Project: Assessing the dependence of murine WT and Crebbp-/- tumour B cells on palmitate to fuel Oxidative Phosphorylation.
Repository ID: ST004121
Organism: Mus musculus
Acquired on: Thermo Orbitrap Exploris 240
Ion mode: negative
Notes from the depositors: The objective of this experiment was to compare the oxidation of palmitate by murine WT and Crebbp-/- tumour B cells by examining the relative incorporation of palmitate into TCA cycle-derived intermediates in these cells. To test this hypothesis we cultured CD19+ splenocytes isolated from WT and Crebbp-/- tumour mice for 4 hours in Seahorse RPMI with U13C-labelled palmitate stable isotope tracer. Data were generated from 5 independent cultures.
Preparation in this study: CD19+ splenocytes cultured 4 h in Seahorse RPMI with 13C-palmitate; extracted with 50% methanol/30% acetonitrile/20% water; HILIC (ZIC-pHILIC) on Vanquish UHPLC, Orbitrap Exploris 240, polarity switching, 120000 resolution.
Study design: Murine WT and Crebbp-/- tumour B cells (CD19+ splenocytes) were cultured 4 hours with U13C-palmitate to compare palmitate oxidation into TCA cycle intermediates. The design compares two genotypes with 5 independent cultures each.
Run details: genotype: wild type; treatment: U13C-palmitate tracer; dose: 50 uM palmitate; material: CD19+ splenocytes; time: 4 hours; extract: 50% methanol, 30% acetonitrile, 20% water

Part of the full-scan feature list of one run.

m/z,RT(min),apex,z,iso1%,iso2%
175.025,7.49,1.4e6,1,8,-
335.095,7.52,1.6e6,1,10,9
271.004,7.52,1.5e6,1,5,9
124.007,7.57,8.2e6,-,-,-
172.958,7.58,1.0e6,-,-,-
94.981,7.60,3.0e6,-,-,-
166.054,7.66,4.7e6,-,-,-
172.958,7.68,1.8e6,-,-,-
163.062,7.69,1.1e6,-,-,-
172.958,7.72,1.9e6,-,-,-
145.062,7.72,1.1e6,-,-,-
81.046,7.78,1.0e6,-,-,-
145.062,7.80,4.4e6,1,6,1
319.027,7.80,1.3e6,1,3,7
131.046,7.83,2.8e6,-,-,-
163.062,7.85,1.2e6,-,-,-
131.046,7.88,3.5e6,1,4,-
305.011,7.88,9.1e5,1,3,7
194.906,7.89,1.7e6,-,-,-
94.981,7.96,3.4e6,-,-,-
172.958,7.97,1.2e6,-,-,-
306.076,8.05,1.1e7,1,12,4
328.059,8.05,8.1e5,1,12,5
148.053,8.06,2.2e6,-,-,-
149.056,8.08,1.2e6,-,-,-
163.062,8.08,1.2e6,-,-,-
161.046,8.08,9.0e5,1,8,4
150.059,8.08,8.8e5,-,-,-
148.053,8.13,4.3e6,-,-,-
150.059,8.13,1.3e6,-,-,-
80.965,8.13,1.0e6,-,-,-
149.056,8.16,2.3e6,-,-,-
357.134,8.17,7.5e5,1,30,5
146.046,8.19,1.3e7,-,-,-
148.053,8.19,5.4e6,-,-,-
147.049,8.19,2.9e6,-,-,-
150.059,8.19,1.7e6,-,-,-
315.081,8.19,7.8e5,-,-,-
170.997,8.22,9.1e5,-,-,-
194.906,8.23,3.2e6,-,-,-
